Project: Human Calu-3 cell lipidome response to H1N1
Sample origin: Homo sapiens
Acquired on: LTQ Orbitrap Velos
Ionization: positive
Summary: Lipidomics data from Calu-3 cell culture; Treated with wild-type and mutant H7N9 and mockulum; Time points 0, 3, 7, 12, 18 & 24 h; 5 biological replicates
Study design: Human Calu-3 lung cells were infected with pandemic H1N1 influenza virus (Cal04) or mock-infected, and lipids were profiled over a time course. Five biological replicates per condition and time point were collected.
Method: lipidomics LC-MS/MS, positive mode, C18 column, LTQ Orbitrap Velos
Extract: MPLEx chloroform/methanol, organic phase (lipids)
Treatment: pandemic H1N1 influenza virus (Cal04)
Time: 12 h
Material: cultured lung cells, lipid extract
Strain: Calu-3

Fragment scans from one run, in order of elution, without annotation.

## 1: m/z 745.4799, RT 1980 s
{"masses": [184.0705, 219.1710, 220.1745],
 "heights": [100, 27, 13]}

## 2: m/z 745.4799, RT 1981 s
{"masses": [183.9769, 192.9856, 219.1557, 465.1277, 482.5212, 504.3395, 522.3663, 605.6014, 606.5942, 624.5349, 686.5111, 689.4468, 690.4419, 695.7930, 717.6982, 724.8004, 728.3605, 729.5408],
 "heights": [100, 8, 10, 5, 4, 8, 4, 8, 5, 5, 11, 4, 11, 5, 4, 7, 9, 15]}

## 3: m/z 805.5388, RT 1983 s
{"masses": [184.0535, 413.3199, 414.3029, 415.3106, 606.7523, 620.7094, 661.6633, 662.5620, 720.3386, 745.3705, 747.8677, 770.5155, 787.6688, 788.5969],
 "heights": [5, 71, 100, 62, 3, 23, 6, 14, 3, 4, 4, 5, 12, 52]}

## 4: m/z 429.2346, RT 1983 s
{"masses": [98.9829, 149.0426, 208.9500, 318.9181, 341.0135, 359.0228, 370.9571],
 "heights": [100, 5, 60, 12, 14, 20, 6]}

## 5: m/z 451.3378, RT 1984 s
{"masses": [245.0107, 266.2306, 293.1947, 366.0362, 369.1600, 373.1343, 391.2679, 392.6880, 394.2844, 395.2250, 405.3658, 407.1692, 410.3010, 415.3737, 423.4395, 433.3661, 434.3185, 442.9814],
 "heights": [29, 8, 9, 10, 10, 9, 29, 17, 8, 28, 16, 23, 10, 27, 15, 100, 29, 13]}

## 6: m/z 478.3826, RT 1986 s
{"masses": [245.2410, 296.3205, 377.0150, 383.9501, 390.0638, 391.3642, 392.9208, 397.2826, 414.9880, 417.7740, 419.2180, 433.3125, 436.0054, 448.5096, 457.2723, 460.3733, 461.4117, 470.5174],
 "heights": [18, 18, 15, 17, 16, 36, 26, 15, 12, 17, 12, 13, 13, 15, 20, 100, 85, 16]}

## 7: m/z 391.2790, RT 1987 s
{"masses": [71.0919, 113.0668, 148.9592, 166.9204, 261.0069, 279.1067],
 "heights": [6, 25, 81, 18, 22, 100]}

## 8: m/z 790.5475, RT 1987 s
{"masses": [116.8775, 131.1340, 138.8696, 161.9572, 184.0706, 185.0741, 263.8646, 357.1772, 367.2544, 407.2290, 572.2087, 605.5392, 625.2914, 633.3461, 665.4857, 790.5373],
 "heights": [4, 3, 3, 4, 100, 11, 4, 3, 4, 5, 9, 11, 4, 4, 4, 6]}

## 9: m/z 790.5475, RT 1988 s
{"masses": [355.0560, 373.1664, 440.1822, 463.9710, 573.1968, 592.6073, 605.8021, 614.5650, 634.4438, 644.5613, 650.6300, 728.7501, 731.4503, 732.0951, 733.0330, 747.5565, 754.5061, 772.8865],
 "heights": [19, 28, 21, 47, 8, 13, 41, 29, 21, 13, 13, 47, 100, 31, 33, 82, 16, 29]}

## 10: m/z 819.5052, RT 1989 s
{"masses": [428.9568, 485.4164, 534.6011, 577.6007, 599.6370, 617.3540, 619.5819, 634.6011, 732.5320, 735.3433, 748.5243, 759.6346, 761.2838, 775.6659, 793.0304, 801.6409, 810.2637, 819.4949],
 "heights": [7, 8, 7, 9, 9, 8, 10, 22, 13, 9, 8, 8, 14, 8, 7, 64, 10, 100]}

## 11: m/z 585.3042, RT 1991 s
{"masses": [194.9753, 371.1649, 385.2862, 395.2876, 397.2238, 413.2366, 500.4702, 501.1677, 525.2002, 527.2402, 531.5212, 541.1735, 542.3010, 543.5746, 550.4273, 553.2943, 567.3893, 568.4615],
 "heights": [100, 10, 7, 8, 8, 24, 9, 11, 15, 12, 7, 12, 9, 7, 7, 7, 53, 37]}

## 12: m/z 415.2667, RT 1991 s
{"masses": [171.0027, 172.0062, 189.0129, 190.0165, 301.1368, 302.1403, 303.1428, 415.2665],
 "heights": [6, 4, 12, 6, 30, 63, 17, 100]}

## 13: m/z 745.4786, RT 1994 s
{"masses": [184.0386, 377.0137, 397.2383, 399.2165, 505.3746, 526.5100, 625.2950, 626.8792, 660.4984, 661.3413, 685.7271, 686.5970, 689.5554, 713.2697, 715.3899, 727.4598, 728.0743, 736.6207],
 "heights": [100, 9, 10, 16, 10, 8, 11, 8, 16, 13, 12, 14, 36, 10, 14, 20, 13, 12]}

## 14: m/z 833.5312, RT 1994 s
{"masses": [163.1099, 180.9498, 184.0706, 185.0735, 219.1713, 222.1260, 236.2341, 398.4868, 443.1999, 473.2733, 552.3348, 709.5157, 746.4692, 761.6141, 770.4986, 784.5170, 805.6675, 809.8265],
 "heights": [5, 3, 100, 19, 27, 4, 3, 3, 4, 4, 14, 4, 40, 4, 13, 3, 4, 3]}

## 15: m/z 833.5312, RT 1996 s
{"masses": [184.0446, 413.2721, 549.2524, 552.1568, 650.6903, 674.2794, 686.4407, 701.5341, 704.4698, 745.5538, 746.5400, 747.6345, 748.6298, 760.6326, 770.6726, 801.3811, 815.7079, 816.6935],
 "heights": [6, 6, 12, 7, 9, 9, 11, 7, 100, 8, 76, 16, 6, 10, 19, 7, 6, 7]}

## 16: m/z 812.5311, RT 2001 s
{"masses": [183.9360, 207.9610, 528.4114, 548.3700, 594.6031, 605.6110, 606.5004, 627.6642, 714.6361, 725.5250, 726.2814, 727.4966, 753.5955, 754.6519, 756.3641, 768.8021, 794.5919, 812.5421],
 "heights": [8, 80, 4, 5, 5, 100, 5, 48, 50, 94, 7, 8, 16, 5, 5, 10, 9, 21]}

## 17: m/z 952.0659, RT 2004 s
{"masses": [427.2766, 581.9093, 596.2119, 613.3218, 737.6132, 789.4490, 832.5048, 861.5370, 864.4425, 867.0436, 924.6667, 932.4131, 933.7087, 934.4279, 935.1101, 937.9325],
 "heights": [4, 4, 3, 4, 4, 3, 10, 3, 4, 5, 5, 3, 12, 10, 100, 4]}

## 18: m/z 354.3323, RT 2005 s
{"masses": [83.1111, 123.1284, 174.9855, 231.0834, 267.0161, 299.1656, 309.2484, 337.2857, 354.3344],
 "heights": [5, 3, 15, 100, 21, 3, 6, 4, 79]}

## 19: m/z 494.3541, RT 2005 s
{"masses": [155.0083, 322.3423, 340.3527, 420.3177, 476.3426, 494.3525],
 "heights": [4, 100, 41, 12, 20, 19]}

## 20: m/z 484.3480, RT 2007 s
{"masses": [123.1099, 222.1925, 228.0614, 247.0160, 361.1746, 383.4507, 399.8498, 407.3852, 411.2480, 424.2614, 425.1695, 426.2067, 430.0473, 440.3080, 449.3690, 466.3716, 467.3951, 475.4859],
 "heights": [5, 5, 7, 7, 5, 13, 8, 5, 28, 35, 7, 14, 6, 7, 5, 24, 100, 30]}

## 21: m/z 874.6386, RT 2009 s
{"masses": [590.2290, 689.7719, 754.5242, 787.5381, 788.5763, 790.0565, 830.3549, 834.4220, 856.6351, 857.6198],
 "heights": [3, 100, 8, 30, 7, 4, 5, 4, 8, 7]}

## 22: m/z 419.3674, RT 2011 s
{"masses": [93.0536, 95.0847, 96.9033, 97.1002, 101.0581, 105.0528, 109.0993, 111.1151, 115.0740, 117.0683, 119.0687, 123.1140, 126.8836, 131.0685, 133.0840, 149.0212, 149.0786, 167.0891],
 "heights": [26, 6, 6, 14, 25, 8, 6, 12, 37, 16, 18, 7, 5, 100, 46, 48, 82, 38]}

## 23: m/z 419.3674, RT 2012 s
{"masses": [115.1214, 127.1669, 130.9969, 133.0789, 149.0135, 167.0591, 253.2678, 275.0390, 293.1604, 309.2481, 327.3994, 345.4215, 371.4024, 383.4218, 401.3703, 402.3317],
 "heights": [4, 13, 20, 9, 50, 37, 9, 38, 17, 31, 63, 13, 9, 10, 100, 5]}

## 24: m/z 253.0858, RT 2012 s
{"masses": [95.0843, 108.9251, 109.0997, 116.9664, 126.9352, 132.9612, 138.9913, 150.9537, 168.9816, 193.0002, 195.0330, 196.1672, 211.0269, 217.1929, 229.9201, 235.1618, 235.2011, 239.9152],
 "heights": [14, 65, 6, 48, 13, 19, 6, 15, 100, 14, 32, 9, 6, 6, 79, 5, 8, 19]}

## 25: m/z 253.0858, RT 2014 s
{"masses": [123.0889, 147.1153, 151.0536, 153.0111, 165.0443, 168.9640, 176.9960, 179.1656, 192.9724, 194.9597, 207.1252, 210.9914, 211.9385, 217.1310, 235.1357],
 "heights": [6, 4, 3, 3, 5, 8, 3, 5, 35, 77, 16, 66, 4, 15, 100]}

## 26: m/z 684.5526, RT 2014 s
{"masses": [97.0998, 111.1152, 117.0894, 131.0679, 133.0841, 149.0430, 177.1095, 221.0808, 221.1346, 225.0390, 239.0893, 341.0126, 341.3368, 355.0650, 359.0232, 400.9799, 415.2483, 429.0823],
 "heights": [7, 6, 11, 4, 100, 5, 35, 10, 5, 7, 4, 17, 3, 24, 25, 3, 3, 21]}

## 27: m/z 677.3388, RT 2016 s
{"masses": [541.5078, 543.4003, 557.7646, 561.5839, 571.3145, 579.4318, 591.9291, 592.9227, 607.1288, 617.1678, 617.7803, 634.0079, 655.7155, 658.4795, 659.4242, 660.5997, 665.5770, 668.4498],
 "heights": [19, 16, 17, 25, 51, 27, 45, 17, 34, 49, 15, 18, 16, 17, 100, 24, 26, 25]}

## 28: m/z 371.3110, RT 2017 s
{"masses": [111.0099, 129.0276, 147.0140, 195.0615, 241.0925, 259.1519, 311.1222, 329.0353, 353.1552, 354.1292, 355.0992],
 "heights": [4, 21, 21, 8, 30, 100, 4, 28, 15, 4, 51]}

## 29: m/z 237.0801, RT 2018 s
{"masses": [116.9665, 134.9768, 195.0333, 237.0800],
 "heights": [78, 10, 100, 7]}

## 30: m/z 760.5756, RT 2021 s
{"masses": [183.9766, 280.9850, 299.1330, 485.2898, 505.0787, 575.6056, 617.4041, 742.7145, 743.5767],
 "heights": [100, 4, 4, 4, 4, 10, 49, 14, 78]}

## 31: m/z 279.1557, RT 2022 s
{"masses": [124.9989, 149.0142, 163.1499, 167.0542, 169.2170, 181.1568, 203.2046, 205.0539, 219.1977, 223.0864, 233.2348, 235.0876, 237.2880, 238.0743, 243.1344, 251.2680, 260.3247, 261.1878],
 "heights": [3, 35, 4, 80, 8, 3, 4, 100, 6, 6, 8, 4, 9, 4, 19, 13, 3, 69]}

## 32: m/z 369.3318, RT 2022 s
{"masses": [95.0843, 97.1001, 109.0998, 123.1151, 135.1152, 147.1143, 161.1302, 324.3208, 327.0731],
 "heights": [6, 4, 7, 5, 5, 4, 7, 15, 100]}

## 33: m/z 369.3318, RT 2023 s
{"masses": [85.0852, 205.1018, 243.2574, 257.2116, 267.1806, 283.2388, 285.2906, 287.2106, 295.1793, 309.0284, 313.1406, 324.3802, 327.0605, 328.1161, 333.0937, 339.3698, 351.1739, 352.2254],
 "heights": [96, 7, 13, 8, 100, 12, 50, 8, 11, 18, 14, 15, 64, 8, 8, 44, 65, 14]}

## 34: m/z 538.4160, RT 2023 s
{"masses": [104.1056, 124.9981, 167.9773, 184.0705, 477.2644, 495.2749, 538.4144],
 "heights": [100, 8, 11, 34, 4, 5, 10]}

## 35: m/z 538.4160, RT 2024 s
{"masses": [168.0080, 281.1018, 282.1415, 283.0431, 462.7873, 477.4204, 479.4435, 480.3208, 505.0523, 520.5010, 521.2186, 522.1877, 529.6995],
 "heights": [4, 5, 3, 9, 4, 20, 6, 5, 27, 22, 100, 7, 4]}

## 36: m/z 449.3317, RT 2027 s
{"masses": [109.1459, 255.1197, 291.2966, 317.3373, 321.1862, 329.1773, 361.3419, 389.2730, 391.0028, 393.2551, 403.4477, 405.2937, 407.1866, 413.3391, 421.5052, 431.4188, 432.2312, 433.1558],
 "heights": [6, 8, 6, 6, 6, 7, 11, 13, 5, 9, 19, 16, 6, 7, 8, 100, 29, 9]}

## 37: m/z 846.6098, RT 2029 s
{"masses": [561.9061, 564.1617, 661.5957, 663.4199, 699.4775, 759.5558, 761.3114, 785.8818, 787.9812, 796.6906, 828.3003, 829.4465, 837.7910],
 "heights": [6, 5, 100, 3, 4, 9, 4, 5, 4, 4, 11, 4, 4]}

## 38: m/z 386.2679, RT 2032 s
{"masses": [97.1239, 198.1133, 268.3224, 298.3398, 300.9835, 305.2937, 309.3396, 310.3208, 314.2270, 325.3789, 326.2715, 327.1670, 328.7291, 340.4148, 351.0089, 368.2410, 369.2790, 377.4477],
 "heights": [9, 11, 12, 8, 14, 28, 8, 8, 10, 12, 16, 26, 13, 12, 11, 100, 83, 35]}

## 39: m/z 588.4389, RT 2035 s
{"masses": [101.0584, 111.0425, 115.0737, 129.0528, 157.1201, 171.1353, 201.1090, 313.2327],
 "heights": [13, 17, 4, 11, 6, 4, 25, 100]}

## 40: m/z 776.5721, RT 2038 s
{"masses": [183.9984, 185.0357, 406.2558, 477.3506, 530.4929, 558.3357, 581.7742, 591.7019, 635.7433, 640.2815, 644.5769, 691.1522, 718.6987, 720.4517, 749.2924, 758.5138, 759.4528, 762.1185],
 "heights": [47, 8, 12, 11, 8, 7, 7, 100, 12, 9, 9, 7, 8, 20, 11, 68, 20, 7]}

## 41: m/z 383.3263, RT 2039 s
{"masses": [175.1339, 189.1055, 213.2512, 231.1555, 239.2625, 243.2742, 253.2234, 267.3134, 271.2149, 301.3422, 323.2538, 325.3861, 347.3541, 355.4294, 365.2953, 366.2673],
 "heights": [4, 5, 4, 4, 4, 4, 5, 5, 11, 6, 13, 7, 3, 8, 100, 4]}

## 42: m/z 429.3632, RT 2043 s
{"masses": [98.9829, 149.0425, 208.9502, 318.9193, 341.0142, 359.0237, 371.9520],
 "heights": [100, 6, 37, 5, 9, 12, 4]}

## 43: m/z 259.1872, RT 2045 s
{"masses": [129.0676, 139.1602, 147.0042, 159.0331, 187.1863, 201.9950, 216.9492, 241.1783, 242.2198, 246.8929],
 "heights": [16, 3, 100, 8, 7, 5, 8, 81, 18, 5]}

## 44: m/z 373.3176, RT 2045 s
{"masses": [95.0844, 101.0584, 102.0616, 103.0624, 106.8621, 111.0425, 112.0458, 116.9665, 129.0529, 130.0562, 131.0561, 140.9886, 187.0937, 197.0383, 246.9572, 284.2636, 297.2520, 312.2924],
 "heights": [7, 44, 18, 8, 7, 100, 37, 6, 45, 28, 11, 14, 24, 5, 34, 19, 5, 8]}

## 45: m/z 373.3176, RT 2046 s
{"masses": [128.9868, 130.0252, 130.9506, 146.9789, 147.9317, 149.0783, 241.0845, 242.1312, 243.1541, 259.2132, 260.1485, 261.1373, 355.2581, 357.0721],
 "heights": [17, 14, 10, 14, 9, 12, 10, 24, 21, 26, 65, 100, 11, 12]}

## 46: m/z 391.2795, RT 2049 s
{"masses": [71.0842, 113.0644, 148.9457, 166.9885, 261.0338, 279.0966],
 "heights": [6, 25, 84, 20, 27, 100]}

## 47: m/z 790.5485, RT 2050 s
{"masses": [184.1108, 313.3838, 591.4851, 605.6693, 643.6544, 705.3394, 731.5967, 747.8176, 772.5984, 773.7731],
 "heights": [3, 3, 5, 100, 5, 5, 10, 4, 13, 14]}

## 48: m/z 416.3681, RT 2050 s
{"masses": [111.0424, 119.0839, 129.0528, 296.3272, 345.9715],
 "heights": [3, 100, 4, 23, 3]}

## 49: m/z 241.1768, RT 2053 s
{"masses": [99.0999, 129.0042, 137.1192, 139.0355, 141.1358, 153.1486, 165.1301, 167.0534, 177.1381, 180.9777, 199.1997, 205.1764, 209.0097, 213.8580, 223.1342],
 "heights": [7, 51, 4, 4, 9, 5, 4, 4, 5, 23, 4, 14, 5, 16, 100]}

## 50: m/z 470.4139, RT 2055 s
{"masses": [100.0496, 196.2000, 253.2044, 284.1675, 354.2321, 362.1425, 367.2019, 385.0941, 409.9589, 410.8134, 412.3932, 414.2217, 426.1172, 435.2314, 438.3035, 452.3123, 453.3112, 462.4908],
 "heights": [48, 11, 10, 16, 24, 24, 11, 21, 20, 17, 17, 10, 12, 13, 13, 100, 80, 10]}

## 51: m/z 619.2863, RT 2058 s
{"masses": [361.2285, 417.2792, 473.4188, 507.2641, 533.3470, 563.2862, 589.3333],
 "heights": [6, 7, 5, 8, 4, 60, 100]}

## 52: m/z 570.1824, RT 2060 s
{"masses": [371.1300, 372.0982, 373.0343, 509.3665, 520.3734, 521.1284, 521.7611, 551.8945, 552.7692, 553.4184],
 "heights": [15, 6, 26, 6, 9, 100, 4, 4, 11, 12]}

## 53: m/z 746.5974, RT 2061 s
{"masses": [184.0050, 184.9808, 219.1204, 220.1182, 547.3587, 561.4991, 605.5573, 690.4796, 728.5155, 729.5713],
 "heights": [100, 3, 6, 4, 8, 3, 26, 5, 14, 12]}

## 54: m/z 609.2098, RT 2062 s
{"masses": [457.2854, 463.3753, 469.0287, 471.4293, 495.8541, 519.1844, 535.4821, 548.4900, 549.3305, 551.2746, 572.7609, 573.3983, 581.2197, 581.9056, 583.2266, 591.2238, 592.3858, 601.0259],
 "heights": [10, 12, 18, 14, 11, 10, 16, 26, 26, 17, 12, 12, 9, 16, 14, 78, 100, 21]}

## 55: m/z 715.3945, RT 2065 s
{"masses": [547.2083, 603.2702, 659.3315, 715.3939],
 "heights": [20, 100, 68, 45]}

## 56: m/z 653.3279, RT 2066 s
{"masses": [117.0084, 147.0185, 189.0281, 211.0485, 241.0589, 245.0901, 259.0096, 297.1203, 323.1725, 335.0402, 353.1825, 361.0913, 383.1929, 391.1016, 401.2033, 417.1530, 447.1628, 653.3271],
 "heights": [47, 11, 18, 11, 17, 42, 8, 8, 23, 7, 66, 15, 34, 55, 18, 23, 100, 53]}

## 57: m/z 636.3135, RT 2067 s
{"masses": [116.0462, 123.8639, 133.0841, 152.0854, 163.1371, 176.7872, 184.0704, 585.2834, 603.2682],
 "heights": [6, 5, 8, 5, 6, 7, 100, 6, 14]}

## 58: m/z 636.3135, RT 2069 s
{"masses": [184.0265, 352.2684, 464.4116, 485.5706, 525.9686, 542.4962, 551.2103, 566.9631, 573.1024, 576.6564, 578.4878, 580.3049, 591.3334, 592.4490, 614.4132, 615.2153, 618.3022, 619.3845],
 "heights": [11, 6, 8, 8, 10, 9, 21, 8, 7, 8, 8, 6, 10, 6, 8, 8, 39, 100]}

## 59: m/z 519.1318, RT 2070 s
{"masses": [281.0127, 415.1028, 433.8375, 459.0977, 460.9259, 475.3989, 476.3959, 500.7472, 501.5153, 503.0551, 510.4906],
 "heights": [48, 3, 5, 6, 7, 4, 4, 3, 11, 100, 6]}

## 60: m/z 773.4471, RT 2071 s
{"masses": [184.0910, 185.0464, 323.2885, 379.1967, 445.8755, 471.3671, 546.3292, 577.2310, 653.8422, 671.8159, 688.0289, 714.6633, 715.3615, 717.4949, 730.4998, 737.4777, 741.4980, 755.6575],
 "heights": [100, 30, 15, 14, 14, 11, 18, 12, 14, 21, 15, 11, 21, 14, 19, 18, 26, 53]}
